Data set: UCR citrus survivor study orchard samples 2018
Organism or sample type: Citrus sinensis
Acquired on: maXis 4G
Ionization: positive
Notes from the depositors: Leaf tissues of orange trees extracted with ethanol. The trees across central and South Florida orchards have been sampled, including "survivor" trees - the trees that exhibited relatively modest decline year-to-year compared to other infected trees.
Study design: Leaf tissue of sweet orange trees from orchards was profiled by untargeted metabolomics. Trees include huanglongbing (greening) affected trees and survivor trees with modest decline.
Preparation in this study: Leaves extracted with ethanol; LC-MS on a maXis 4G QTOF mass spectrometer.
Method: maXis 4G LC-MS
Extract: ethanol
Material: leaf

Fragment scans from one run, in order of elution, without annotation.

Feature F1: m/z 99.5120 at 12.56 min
         Product m/z    RelativeIntensity
-----------------------------------------
              79.001                  133
              88.004                  294
              97.010                 1000
              98.007                  129

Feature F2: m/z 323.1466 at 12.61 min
         Product m/z    RelativeIntensity
-----------------------------------------
             183.076                  163
             191.067                  131
             239.071                  220
             255.066                  419
             263.123                  136
             269.076                  125
             271.092                  225
             281.075                  313
             282.082                  136
             285.112                  227
             299.089                  121
             311.132                  191
             321.132                  195
             323.144                 1000

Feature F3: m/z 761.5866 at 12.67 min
         Product m/z    RelativeIntensity
-----------------------------------------
              95.084                  340
             109.104                  331
             119.086                  266
             121.104                  328
             123.116                  521
             151.078                  707
             151.111                  266
             161.138                  266
             173.130                  391
             191.106                  539
             201.162                  249
             255.140                  246
             746.602                  468
             761.587                 1000

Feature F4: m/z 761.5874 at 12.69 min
         Product m/z    RelativeIntensity
-----------------------------------------
             125.095                  294
             135.113                  271
             147.117                  414
             151.072                  596
             159.119                  298
             173.134                  322
             179.109                  319
             189.090                  343
             191.111                  284
             203.104                  360
             213.162                  336
             229.120                  288
             745.585                  459
             761.581                 1000

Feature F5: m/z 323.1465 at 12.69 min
         Product m/z    RelativeIntensity
-----------------------------------------
             155.087                  105
             179.063                   93
             185.060                   88
             213.052                  125
             217.044                   79
             227.037                   83
             227.072                  115
             235.133                   88
             239.071                  262
             241.048                  133
             255.064                  251
             281.079                  469
             297.112                  134
             323.146                 1000

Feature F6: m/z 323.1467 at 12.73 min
         Product m/z    RelativeIntensity
-----------------------------------------
             123.039                   61
             158.967                   67
             165.075                   69
             209.077                   77
             228.076                   69
             241.048                  204
             259.093                   64
             271.092                   74
             281.078                  223
             297.106                  114
             299.090                   81
             311.129                   79
             321.131                   87
             323.146                 1000

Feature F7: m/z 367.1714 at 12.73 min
         Product m/z    RelativeIntensity
-----------------------------------------
              80.952                  153
             123.042                  416
             132.995                  131
             137.058                  375
             181.080                  209
             193.084                  219
             235.134                  153
             237.105                  391
             309.167                  141
             311.185                  134
             365.109                  372
             365.162                  459
             365.209                  194
             367.172                 1000

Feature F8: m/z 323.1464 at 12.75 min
         Product m/z    RelativeIntensity
-----------------------------------------
             155.085                  104
             199.074                  104
             203.037                   88
             239.067                  179
             241.051                  129
             243.885                   93
             255.063                  263
             265.104                  109
             281.075                  617
             282.079                  115
             297.105                  154
             299.091                  182
             321.132                  318
             323.148                 1000

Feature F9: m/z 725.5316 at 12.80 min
         Product m/z    RelativeIntensity
-----------------------------------------
             337.269                   25
             371.258                   57
             427.283                   50
             428.282                   23
             597.487                   20
             599.501                   46
             600.500                   22
             707.519                  390
             708.524                  228
             709.533                   33
             721.497                   21
             722.475                   66
             723.478                   21
             725.531                 1000

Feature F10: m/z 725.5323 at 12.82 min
         Product m/z    RelativeIntensity
-----------------------------------------
             148.997                   31
             337.273                   32
             371.255                   53
             372.256                   28
             427.287                   77
             587.551                   27
             599.505                   62
             707.521                  346
             708.526                  145
             709.528                   60
             722.481                   89
             723.490                   63
             723.538                   59
             725.531                 1000

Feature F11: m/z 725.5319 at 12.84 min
         Product m/z    RelativeIntensity
-----------------------------------------
             148.998                   41
             337.276                   64
             371.254                   69
             427.281                   46
             445.298                   44
             597.484                   57
             599.509                   46
             600.509                   31
             707.522                  442
             708.524                  195
             709.530                   51
             722.480                   70
             723.488                   52
             725.531                 1000

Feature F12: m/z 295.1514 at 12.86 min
         Product m/z    RelativeIntensity
-----------------------------------------
             123.041                  223
             123.079                  164
             158.964                  195
             179.066                  402
             180.787                  148
             221.102                  164
             223.090                  145
             226.950                  176
             237.114                  336
             247.996                  176
             266.156                  172
             293.143                  234
             293.178                  234
             295.154                 1000

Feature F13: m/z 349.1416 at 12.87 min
         Product m/z    RelativeIntensity
-----------------------------------------
              99.045                   47
             121.065                   42
             123.030                   43
             165.051                   58
             179.140                   83
             181.082                   50
             193.083                   63
             233.116                   66
             245.083                   80
             293.216                   62
             333.349                   49
             347.117                   45
             347.250                   55
             349.144                 1000

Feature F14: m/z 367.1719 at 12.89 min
         Product m/z    RelativeIntensity
-----------------------------------------
             121.060                  266
             123.042                  443
             137.060                  389
             164.079                  254
             181.081                  299
             193.081                  283
             195.097                  217
             209.076                  242
             237.109                  910
             279.154                  209
             307.154                  213
             365.195                  271
             365.252                  205
             367.176                 1000

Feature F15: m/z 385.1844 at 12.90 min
         Product m/z    RelativeIntensity
-----------------------------------------
             113.060                  139
             137.055                  141
             181.082                  189
             191.041                  116
             195.101                  237
             197.074                  128
             211.089                  159
             255.133                  131
             265.135                  116
             311.147                  252
             318.028                  113
             383.167                  358
             383.213                  353
             385.182                 1000

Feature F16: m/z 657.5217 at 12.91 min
         Product m/z    RelativeIntensity
-----------------------------------------
              81.069                   51
             123.041                   94
             221.111                   68
             311.150                   44
             317.727                   41
             319.227                   41
             357.157                   48
             531.462                   43
             655.334                   84
             655.381                   42
             655.501                  167
             655.562                   55
             655.604                   89
             657.525                 1000

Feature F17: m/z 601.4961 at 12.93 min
         Product m/z    RelativeIntensity
-----------------------------------------
              97.066                   55
              99.047                   39
             177.090                   58
             205.142                   45
             259.091                   50
             267.116                   46
             271.113                   39
             337.197                   45
             337.287                   39
             584.504                   46
             598.477                   40
             599.316                   88
             599.509                   62
             601.496                 1000

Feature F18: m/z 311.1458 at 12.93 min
         Product m/z    RelativeIntensity
-----------------------------------------
              85.102                  230
              95.086                  279
             138.062                  224
             164.082                  224
             179.106                  249
             181.084                 1000
             195.110                  224
             216.127                  315
             229.047                  285
             235.983                  218
             243.066                  321
             245.074                  236
             309.132                  740
             309.167                  697

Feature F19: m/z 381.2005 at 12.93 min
         Product m/z    RelativeIntensity
-----------------------------------------
             149.098                   68
             159.117                  102
             215.071                  106
             237.110                   87
             243.104                   72
             245.078                   79
             257.080                  171
             271.097                   76
             272.092                   75
             293.116                   62
             313.144                 1000
             314.147                   94
             379.173                  111
             379.207                  148

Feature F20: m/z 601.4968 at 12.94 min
         Product m/z    RelativeIntensity
-----------------------------------------
              81.081                   30
             123.040                   51
             153.004                   24
             165.093                   26
             181.046                   24
             259.100                   40
             425.210                   30
             461.416                   28
             547.223                   32
             599.268                   27
             599.304                   33
             599.417                   49
             599.489                  103
             601.497                 1000

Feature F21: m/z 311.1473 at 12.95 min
         Product m/z    RelativeIntensity
-----------------------------------------
             109.101                  197
             155.089                  111
             174.136                  123
             179.066                  180
             181.085                  437
             193.082                  143
             194.043                  111
             213.055                  146
             251.119                  191
             253.142                  143
             257.076                  109
             309.130                  249
             309.161                  180
             311.144                 1000

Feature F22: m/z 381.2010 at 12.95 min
         Product m/z    RelativeIntensity
-----------------------------------------
             144.975                   73
             207.136                   89
             215.070                   73
             237.109                   92
             243.067                   82
             244.106                  105
             257.082                  267
             271.091                  112
             313.143                 1000
             314.148                  260
             361.221                   74
             379.175                  210
             379.227                  130
             379.246                  142

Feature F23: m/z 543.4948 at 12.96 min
         Product m/z    RelativeIntensity
-----------------------------------------
              96.089                  211
             107.087                  259
             109.101                  262
             119.084                  299
             121.100                  423
             123.039                  228
             123.116                  392
             137.133                  296
             161.136                  397
             175.148                  330
             195.100                  208
             309.172                  192
             461.418                  231
             543.498                 1000

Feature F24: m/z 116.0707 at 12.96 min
         Product m/z    RelativeIntensity
-----------------------------------------
              92.947                   25
             116.071                 1000

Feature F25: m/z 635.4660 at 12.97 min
         Product m/z    RelativeIntensity
-----------------------------------------
              95.087                   45
             123.043                   48
             139.075                   56
             211.093                   68
             301.148                   38
             355.327                   45
             460.232                   49
             563.307                   50
             586.537                   41
             632.528                   51
             632.567                   45
             633.152                  129
             633.482                   45
             635.462                 1000

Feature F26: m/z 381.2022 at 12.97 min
         Product m/z    RelativeIntensity
-----------------------------------------
             121.061                   97
             177.094                  114
             181.052                  121
             237.115                  125
             251.125                  120
             257.085                  405
             267.129                  148
             271.093                  220
             272.104                  130
             313.143                 1000
             314.145                  224
             321.129                  104
             340.353                  106
             379.171                  185

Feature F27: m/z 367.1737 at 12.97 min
         Product m/z    RelativeIntensity
-----------------------------------------
             123.041                  170
             137.056                  417
             179.101                  216
             181.085                  220
             209.082                  250
             223.097                  197
             237.110                 1000
             249.108                  235
             251.126                  250
             307.159                  390
             365.112                  224
             365.158                  496
             365.192                  640
             367.171                  860

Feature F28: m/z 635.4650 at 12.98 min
         Product m/z    RelativeIntensity
-----------------------------------------
             279.228                   30
             355.324                   25
             462.247                   24
             499.258                   27
             561.285                   36
             632.335                   47
             632.438                   30
             632.534                   55
             632.970                   36
             633.146                   43
             633.321                   55
             633.373                   90
             633.543                   62
             635.467                 1000

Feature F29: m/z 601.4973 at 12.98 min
         Product m/z    RelativeIntensity
-----------------------------------------
              95.088                   63
             179.068                   65
             223.096                   47
             243.173                   47
             251.216                   44
             285.091                   40
             327.132                   56
             434.292                   42
             505.226                   40
             533.252                   69
             599.288                   75
             599.347                   93
             599.478                   58
             601.497                 1000

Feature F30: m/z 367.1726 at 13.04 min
         Product m/z    RelativeIntensity
-----------------------------------------
             123.042                  969
             137.061                  330
             163.073                  175
             179.067                  526
             179.106                  172
             195.107                  210
             207.093                  192
             237.113                  354
             293.135                  210
             307.123                  186
             365.169                  560
             365.192                  388
             365.267                  213
             367.177                 1000

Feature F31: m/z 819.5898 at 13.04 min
         Product m/z    RelativeIntensity
-----------------------------------------
             123.041                   47
             137.059                   66
             197.080                   49
             249.107                   49
             259.096                   59
             337.163                   51
             591.497                   53
             655.539                  102
             656.552                  136
             815.529                  107
             816.592                   48
             817.401                   53
             817.563                  447
             819.591                 1000

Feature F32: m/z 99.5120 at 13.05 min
         Product m/z    RelativeIntensity
-----------------------------------------
              79.000                  314
              88.005                  752
              94.000                  121
              97.009                 1000
              97.047                  145
              97.993                   42

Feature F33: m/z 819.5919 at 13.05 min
         Product m/z    RelativeIntensity
-----------------------------------------
             187.040                   97
             355.074                   53
             537.296                   47
             591.505                   54
             655.540                  273
             656.541                   87
             750.724                   36
             815.552                  118
             816.386                   35
             816.567                   56
             817.449                   49
             817.567                  289
             817.643                  120
             819.591                 1000

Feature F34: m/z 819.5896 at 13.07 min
         Product m/z    RelativeIntensity
-----------------------------------------
             187.034                   55
             299.062                   58
             301.061                   35
             355.072                   48
             356.080                   63
             357.069                   40
             637.528                   37
             655.540                  417
             656.549                  160
             657.548                   55
             815.568                  225
             816.568                  153
             817.564                  261
             819.592                 1000

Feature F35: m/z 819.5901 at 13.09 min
         Product m/z    RelativeIntensity
-----------------------------------------
             187.036                  159
             300.060                   35
             301.056                   33
             591.490                   38
             655.545                  648
             656.545                  227
             657.548                   56
             815.556                   97
             815.629                   46
             816.566                   84
             817.523                   70
             817.573                  212
             817.639                  128
             819.589                 1000

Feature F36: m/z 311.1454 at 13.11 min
         Product m/z    RelativeIntensity
-----------------------------------------
              83.011                  143
             123.043                  147
             125.022                  168
             155.084                  122
             179.069                  165
             181.083                  222
             217.044                  129
             243.064                  201
             255.108                  158
             257.083                  133
             262.157                  136
             309.126                  237
             309.166                  315
             311.150                 1000

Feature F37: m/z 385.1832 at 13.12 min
         Product m/z    RelativeIntensity
-----------------------------------------
             123.042                  172
             138.065                  175
             179.065                  182
             197.078                  201
             237.113                  292
             253.104                  237
             255.128                  182
             256.131                  223
             267.098                  164
             271.100                  164
             315.148                  259
             383.167                  851
             383.200                  661
             385.182                 1000

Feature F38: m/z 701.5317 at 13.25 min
         Product m/z    RelativeIntensity
-----------------------------------------
             155.010                   65
             207.113                   39
             428.283                   43
             441.119                   48
             573.491                  226
             576.499                   64
             577.513                   58
             683.521                  274
             684.542                   97
             698.485                   43
             699.378                   66
             699.506                   62
             699.584                   47
             701.532                 1000

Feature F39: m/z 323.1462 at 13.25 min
         Product m/z    RelativeIntensity
-----------------------------------------
             137.064                  101
             165.069                   94
             185.060                   97
             211.075                   99
             213.054                   96
             241.048                  101
             253.087                  131
             259.094                   97
             265.106                  108
             271.101                  227
             281.077                  264
             297.112                  165
             321.152                  173
             323.148                 1000

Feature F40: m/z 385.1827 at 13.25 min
         Product m/z    RelativeIntensity
-----------------------------------------
             123.041                  290
             137.055                  385
             177.091                  105
             183.066                  240
             237.108                  103
             255.119                  305
             297.124                   94
             311.140                  149
             325.158                  101
             327.157                  182
             383.163                  176
             383.201                  288
             383.248                  156
             385.186                 1000

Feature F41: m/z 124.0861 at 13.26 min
         Product m/z    RelativeIntensity
-----------------------------------------
              84.941                   37
             103.921                   30
             105.953                   31
             115.963                  181
             116.971                   85
             124.086                 1000

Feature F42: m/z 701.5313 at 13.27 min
         Product m/z    RelativeIntensity
-----------------------------------------
              83.084                   37
             181.081                   42
             313.275                   63
             371.257                   50
             427.282                   72
             445.292                   45
             573.491                  113
             574.494                   91
             575.497                   72
             683.527                  210
             684.528                   94
             699.353                   49
             699.506                   41
             701.531                 1000

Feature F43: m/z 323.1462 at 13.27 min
         Product m/z    RelativeIntensity
-----------------------------------------
             193.085                  178
             239.068                  343
             241.050                  300
             243.065                  128
             255.068                  142
             265.104                  165
             270.091                  119
             281.078                  588
             297.110                  236
             299.087                  119
             311.129                  247
             321.165                  238
             321.198                  119
             323.148                 1000

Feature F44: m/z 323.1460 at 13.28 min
         Product m/z    RelativeIntensity
-----------------------------------------
             135.043                   88
             179.065                  106
             213.053                  161
             237.116                   94
             239.067                  239
             241.046                  165
             259.086                   90
             268.058                   86
             271.095                  289
             281.080                  648
             282.080                   94
             297.106                  420
             321.167                  225
             323.144                 1000

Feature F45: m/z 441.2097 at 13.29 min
         Product m/z    RelativeIntensity
-----------------------------------------
             116.069                  209
             121.065                  382
             123.037                  213
             137.060                  387
             209.079                  284
             237.114                  489
             255.119                  347
             307.145                  258
             325.163                  258
             338.180                  218
             365.156                  240
             439.191                  213
             439.243                  453
             441.213                 1000

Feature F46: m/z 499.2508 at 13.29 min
         Product m/z    RelativeIntensity
-----------------------------------------
              85.064                  154
             121.067                  170
             123.042                  396
             137.056                  311
             166.058                  196
             179.104                  229
             181.084                  163
             197.079                  177
             209.080                  323
             253.019                  160
             405.169                  150
             497.244                  774
             497.271                  869
             499.255                 1000

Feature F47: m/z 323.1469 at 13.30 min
         Product m/z    RelativeIntensity
-----------------------------------------
             109.029                   78
             239.069                  108
             241.048                  184
             265.102                   81
             269.077                   86
             271.094                   95
             281.080                  470
             282.081                  180
             285.108                  130
             299.088                  145
             311.127                  119
             321.132                  122
             321.168                  111
             323.147                 1000

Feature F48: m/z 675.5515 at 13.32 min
         Product m/z    RelativeIntensity
-----------------------------------------
             123.042                   59
             169.098                   28
             179.067                   42
             255.115                   32
             267.121                   27
             391.243                   27
             419.264                   26
             419.315                  321
             420.313                  128
             480.353                   41
             673.287                   31
             673.504                   39
             673.556                   60
             675.552                 1000

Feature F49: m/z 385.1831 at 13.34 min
         Product m/z    RelativeIntensity
-----------------------------------------
             137.058                  170
             139.074                  114
             179.066                  211
             183.063                  121
             195.097                  148
             211.089                  119
             237.106                  184
             253.103                  347
             255.120                  226
             321.292                  109
             383.131                  281
             383.167                  301
             383.201                  461
             385.181                 1000

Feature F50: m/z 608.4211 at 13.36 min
         Product m/z    RelativeIntensity
-----------------------------------------
             137.059                   28
             241.215                   22
             277.184                   41
             283.117                   25
             301.069                   25
             349.147                   66
             349.220                   20
             351.216                   24
             367.201                   23
             429.202                   20
             605.245                   22
             605.287                   31
             605.534                   28
             608.422                 1000

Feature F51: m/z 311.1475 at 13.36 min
         Product m/z    RelativeIntensity
-----------------------------------------
             100.083                  129
             123.042                  168
             137.057                  168
             159.080                  123
             175.038                  135
             175.134                  132
             197.059                  120
             207.101                  141
             212.083                  132
             237.109                  132
             251.127                  123
             309.127                  462
             309.176                  192
             311.148                 1000

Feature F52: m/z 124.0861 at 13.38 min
         Product m/z    RelativeIntensity
-----------------------------------------
              95.066                   35
             101.944                   22
             109.051                   43
             115.964                   28
             116.969                   90
             124.087                 1000

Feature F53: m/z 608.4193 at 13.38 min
         Product m/z    RelativeIntensity
-----------------------------------------
              83.085                  125
             123.041                  253
             137.059                  170
             195.805                  113
             241.216                  152
             253.110                  109
             282.279                  125
             293.132                  111
             301.068                  170
             310.312                  105
             349.140                  287
             605.361                  109
             605.514                  109
             608.426                 1000

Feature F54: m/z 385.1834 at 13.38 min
         Product m/z    RelativeIntensity
-----------------------------------------
              81.034                  212
             197.079                  212
             237.113                  328
             253.100                  186
             255.118                  183
             268.119                  186
             315.158                  145
             331.084                  249
             359.083                  186
             383.167                  585
             383.204                  394
             383.258                  220
             383.331                  151
             385.182                 1000

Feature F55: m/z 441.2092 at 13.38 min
         Product m/z    RelativeIntensity
-----------------------------------------
             123.043                  420
             179.103                  215
             181.083                  259
             193.083                  215
             197.079                  263
             221.115                  241
             237.110                  266
             253.105                  226
             255.113                  226
             311.152                  259
             325.167                  288
             369.192                  332
             439.230                  872
             441.209                 1000

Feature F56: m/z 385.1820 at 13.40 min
         Product m/z    RelativeIntensity
-----------------------------------------
              83.099                  149
             122.066                  213
             135.076                  135
             137.057                  240
             139.983                  139
             179.071                  311
             183.062                  189
             197.082                  291
             221.114                  145
             237.110                  321
             239.081                  139
             383.169                  757
             383.211                  304
             385.183                 1000

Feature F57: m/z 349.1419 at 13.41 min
         Product m/z    RelativeIntensity
-----------------------------------------
             147.123                   28
             179.068                   28
             245.033                   30
             263.163                   29
             283.117                   28
             293.135                   70
             293.207                   40
             311.149                   32
             326.076                   28
             343.980                   28
             347.131                   59
             347.173                   88
             347.247                   38
             349.144                 1000

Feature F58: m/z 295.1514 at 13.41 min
         Product m/z    RelativeIntensity
-----------------------------------------
              83.931                  117
             115.963                   94
             165.087                  115
             175.039                   94
             177.086                  143
             179.066                  109
             179.144                  112
             235.099                  120
             235.134                  102
             236.131                  174
             237.123                  148
             241.160                   96
             293.145                   94
             295.152                 1000

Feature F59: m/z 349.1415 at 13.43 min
         Product m/z    RelativeIntensity
-----------------------------------------
             111.115                   54
             134.034                   56
             177.090                   87
             178.983                   59
             221.115                   64
             275.164                   86
             291.157                  107
             293.100                   56
             306.252                   62
             347.114                  110
             347.184                   97
             347.215                   99
             347.261                   87
             349.144                 1000

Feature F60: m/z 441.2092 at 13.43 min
         Product m/z    RelativeIntensity
-----------------------------------------
              97.071                  129
             116.073                  159
             123.042                  347
             139.077                  147
             181.049                  127
             181.086                  143
             195.095                  172
             205.197                  125
             223.086                  175
             251.129                  166
             311.142                  222
             439.202                  272
             439.231                  601
             441.206                 1000

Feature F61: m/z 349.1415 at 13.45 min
         Product m/z    RelativeIntensity
-----------------------------------------
             179.143                   40
             235.097                   21
             277.179                   23
             282.126                   21
             291.156                   24
             293.139                   38
             293.169                   29
             293.281                   22
             317.133                   22
             347.114                   33
             347.156                   29
             347.178                   35
             347.225                   56
             349.141                 1000

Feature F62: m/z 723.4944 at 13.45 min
         Product m/z    RelativeIntensity
-----------------------------------------
             121.103                  222
             137.059                  160
             148.997                  224
             181.086                  200
             261.227                  140
             381.189                  149
             575.503                  151
             595.472                  853
             596.498                  183
             597.487                  207
             599.513                  216
             685.437                  200
             721.481                 1000
             723.498                  862

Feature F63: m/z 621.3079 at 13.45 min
         Product m/z    RelativeIntensity
-----------------------------------------
             123.041                  210
             301.125                  203
             335.256                  329
             393.978                  196
             431.176                  196
             445.205                  259
             446.206                  434
             459.212                  196
             561.287                  353
             562.295                  252
             601.539                  255
             619.247                  203
             619.368                  245
             621.313                 1000

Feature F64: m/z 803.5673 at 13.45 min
         Product m/z    RelativeIntensity
-----------------------------------------
             137.133                  104
             179.069                   95
             181.083                   93
             237.109                  174
             267.122                   95
             327.237                   95
             369.179                  103
             519.295                  104
             745.494                  124
             800.550                  145
             801.057                  197
             801.420                   97
             801.548                  184
             803.562                 1000

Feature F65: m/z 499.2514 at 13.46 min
         Product m/z    RelativeIntensity
-----------------------------------------
             123.079                  237
             180.074                  286
             181.085                  237
             235.132                  228
             237.109                  369
             239.094                  212
             251.160                  257
             295.137                  282
             311.148                  398
             341.923                  220
             408.202                  191
             497.240                 1000
             497.273                  917
             499.252                  490

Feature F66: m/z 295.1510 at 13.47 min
         Product m/z    RelativeIntensity
-----------------------------------------
             123.043                  221
             124.045                  101
             174.992                   92
             177.085                   92
             179.070                  140
             221.123                  109
             235.096                  124
             235.131                  105
             237.109                  502
             251.134                   92
             260.022                   86
             293.142                   90
             293.175                  230
             295.155                 1000

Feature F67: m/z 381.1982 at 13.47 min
         Product m/z    RelativeIntensity
-----------------------------------------
             123.039                  239
             163.072                  121
             181.083                  126
             203.039                  148
             209.080                  138
             223.096                  209
             228.080                  224
             257.078                  314
             313.143                 1000
             314.152                  256
             379.134                  138
             379.179                  251
             379.202                  279
             379.254                  196

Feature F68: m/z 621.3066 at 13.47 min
         Product m/z    RelativeIntensity
-----------------------------------------
             165.087                   97
             197.077                  100
             299.146                   92
             349.125                   88
             375.267                   97
             445.202                  113
             505.234                   88
             533.251                  174
             561.281                  172
             562.291                  260
             618.349                  143
             619.302                  155
             619.455                  134
             621.313                 1000

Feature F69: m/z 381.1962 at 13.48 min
         Product m/z    RelativeIntensity
-----------------------------------------
             123.042                   75
             193.082                  147
             209.076                  112
             227.122                   72
             237.110                   68
             254.112                   84
             257.079                  168
             271.092                   88
             313.146                 1000
             314.147                  180
             321.129                   63
             379.180                  150
             379.208                  122
             379.242                   81

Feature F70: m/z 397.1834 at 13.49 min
         Product m/z    RelativeIntensity
-----------------------------------------
             123.040                  188
             169.057                  119
             191.073                  144
             193.083                  124
             205.117                  130
             209.079                  254
             223.097                  185
             233.153                  157
             267.122                  229
             323.159                  224
             395.110                  163
             395.208                  511
             395.391                  141
             397.180                 1000

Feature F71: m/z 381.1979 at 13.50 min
         Product m/z    RelativeIntensity
-----------------------------------------
             123.042                  187
             137.057                  118
             177.088                   87
             183.078                   70
             203.033                   72
             237.105                   65
             257.081                  158
             263.206                   63
             313.144                 1000
             314.147                  150
             321.163                   61
             379.165                  162
             379.244                   92
             381.193                  768

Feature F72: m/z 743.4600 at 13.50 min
         Product m/z    RelativeIntensity
-----------------------------------------
             119.086                  174
             148.997                  471
             169.090                  106
             210.155                  106
             265.144                   98
             325.213                  104
             409.204                  128
             465.236                  369
             595.482                  214
             618.469                   98
             741.442                  146
             741.531                  507
             741.607                  210
             743.461                 1000

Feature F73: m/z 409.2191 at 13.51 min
         Product m/z    RelativeIntensity
-----------------------------------------
             123.038                  288
             177.086                  231
             181.091                  227
             195.096                  218
             221.073                  253
             223.098                  589
             237.080                  218
             259.131                  227
             267.113                  266
             271.087                  214
             349.208                  249
             407.183                  323
             407.238                  280
             409.217                 1000

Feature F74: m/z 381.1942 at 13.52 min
         Product m/z    RelativeIntensity
-----------------------------------------
             193.090                  166
             203.034                  141
             223.090                  121
             229.086                  109
             235.097                  115
             237.109                  131
             257.081                  212
             271.092                  204
             293.131                  125
             313.144                 1000
             314.146                  269
             321.132                  151
             379.188                  242
             379.216                  202

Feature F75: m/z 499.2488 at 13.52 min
         Product m/z    RelativeIntensity
-----------------------------------------
             137.057                  363
             193.086                  172
             209.112                  153
             237.112                  222
             267.121                  194
             274.803                  203
             293.174                  172
             295.152                  169
             309.125                  209
             409.218                  172
             496.251                  316
             497.194                  294
             497.241                  697
             499.249                 1000

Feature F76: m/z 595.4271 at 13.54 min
         Product m/z    RelativeIntensity
-----------------------------------------
             237.111                  128
             310.307                  117
             312.325                  119
             460.232                  121
             505.217                  140
             533.259                  105
             534.266                  182
             592.283                  162
             593.280                  621
             593.350                  148
             593.396                  111
             593.431                  113
             593.599                  215
             595.429                 1000

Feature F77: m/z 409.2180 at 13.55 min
         Product m/z    RelativeIntensity
-----------------------------------------
             123.039                  165
             179.067                  250
             218.087                  161
             223.093                  168
             263.159                  158
             265.119                  199
             291.162                  168
             293.137                  231
             351.121                  168
             407.167                  263
             407.210                  532
             407.240                  434
             407.288                  234
             409.215                 1000

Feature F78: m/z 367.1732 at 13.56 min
         Product m/z    RelativeIntensity
-----------------------------------------
             123.041                  909
             137.057                  548
             179.106                  244
             193.081                  439
             195.099                  370
             223.093                  244
             235.140                  304
             237.107                  317
             238.106                  183
             253.092                  248
             365.157                  570
             365.197                 1000
             365.231                  296
             365.278                  200

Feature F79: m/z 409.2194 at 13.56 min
         Product m/z    RelativeIntensity
-----------------------------------------
             123.044                  356
             166.872                  133
             195.097                  281
             207.127                  169
             221.114                  169
             233.031                  133
             279.147                  137
             281.135                  237
             293.137                  144
             317.206                  151
             333.208                  291
             407.221                  690
             407.271                  176
             409.221                 1000

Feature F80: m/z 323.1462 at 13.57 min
         Product m/z    RelativeIntensity
-----------------------------------------
             191.081                   43
             217.047                   41
             239.070                  159
             241.052                   62
             263.158                   41
             265.103                   44
             281.075                  460
             282.082                   69
             283.077                   41
             285.107                   53
             297.118                   57
             321.124                  103
             321.206                   82
             323.147                 1000

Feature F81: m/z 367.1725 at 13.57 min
         Product m/z    RelativeIntensity
-----------------------------------------
             123.039                  498
             125.022                  238
             137.059                  445
             179.064                  402
             181.080                  295
             237.114                  278
             253.104                  366
             265.141                  249
             293.142                  278
             295.107                  203
             350.285                  199
             365.140                  299
             365.204                  473
             367.175                 1000

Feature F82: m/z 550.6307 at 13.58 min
         Product m/z    RelativeIntensity
-----------------------------------------
              83.087                   45
             123.080                   43
             209.083                   52
             221.109                   52
             251.102                   47
             263.046                   39
             298.342                  203
             299.345                   65
             374.133                   41
             491.224                   42
             527.987                   47
             547.334                   59
             547.464                   50
             550.626                 1000

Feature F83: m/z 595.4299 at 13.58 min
         Product m/z    RelativeIntensity
-----------------------------------------
             259.099                   92
             267.125                  109
             287.054                  210
             310.318                  101
             323.146                   90
             335.147                   94
             409.225                  121
             432.181                  109
             469.251                   90
             533.258                  101
             593.273                  536
             593.329                  177
             593.476                  113
             595.428                 1000

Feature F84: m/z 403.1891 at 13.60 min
         Product m/z    RelativeIntensity
-----------------------------------------
             181.082                  236
             195.099                  161
             197.082                  319
             255.121                  232
             267.124                  157
             271.122                  173
             271.151                  209
             335.124                  421
             336.134                  224
             342.102                  189
             360.126                  189
             401.178                  590
             401.223                  583
             403.190                 1000

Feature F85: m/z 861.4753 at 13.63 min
         Product m/z    RelativeIntensity
-----------------------------------------
             137.135                   50
             237.040                   48
             329.034                  142
             330.030                   50
             339.148                   67
             460.234                   50
             475.170                   61
             583.209                   72
             583.258                   75
             605.234                  148
             615.231                   94
             857.185                   51
             859.712                   48
             861.479                 1000

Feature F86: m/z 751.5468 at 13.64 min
         Product m/z    RelativeIntensity
-----------------------------------------
             149.000                  229
             167.105                  131
             195.098                  289
             301.209                  153
             371.253                  264
             473.320                  243
             705.500                  243
             706.516                  172
             707.517                  196
             748.404                  180
             748.502                  352
             749.348                  226
             749.498                  354
             751.542                 1000

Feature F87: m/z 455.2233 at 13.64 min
         Product m/z    RelativeIntensity
-----------------------------------------
             123.040                  599
             137.056                  270
             180.076                  249
             187.038                  827
             195.096                  274
             197.077                  257
             209.078                  245
             235.132                  388
             265.104                  279
             295.165                  245
             381.793                  295
             453.207                  460
             453.334                  553
             455.223                 1000

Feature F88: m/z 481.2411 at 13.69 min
         Product m/z    RelativeIntensity
-----------------------------------------
             123.041                  288
             123.083                  261
             164.079                  288
             181.085                  231
             205.089                  364
             205.117                  220
             211.093                  258
             221.116                  258
             249.117                  261
             251.062                  352
             251.123                  277
             479.235                  640
             479.355                  280
             481.243                 1000

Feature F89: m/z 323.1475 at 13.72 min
         Product m/z    RelativeIntensity
-----------------------------------------
             163.070                  111
             168.060                  105
             211.077                  236
             215.886                  157
             225.054                  131
             239.067                  284
             241.053                  123
             255.070                  147
             259.090                  143
             261.898                  127
             271.100                  216
             281.078                  361
             297.119                  151
             323.149                 1000

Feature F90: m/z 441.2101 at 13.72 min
         Product m/z    RelativeIntensity
-----------------------------------------
             116.069                  203
             123.039                  161
             138.070                  200
             181.084                  242
             235.136                  188
             251.128                  394
             255.114                  170
             267.123                  182
             311.142                  197
             403.195                  221
             439.150                  149
             439.201                  642
             439.228                  794
             441.209                 1000

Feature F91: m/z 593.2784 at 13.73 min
         Product m/z    RelativeIntensity
-----------------------------------------
             116.068                   97
             121.066                  117
             121.104                  161
             123.040                   97
             139.082                   99
             166.089                  106
             181.085                  169
             293.133                  114
             310.311                  102
             461.239                  234
             533.251                  135
             534.261                  154
             591.311                  187
             593.273                 1000
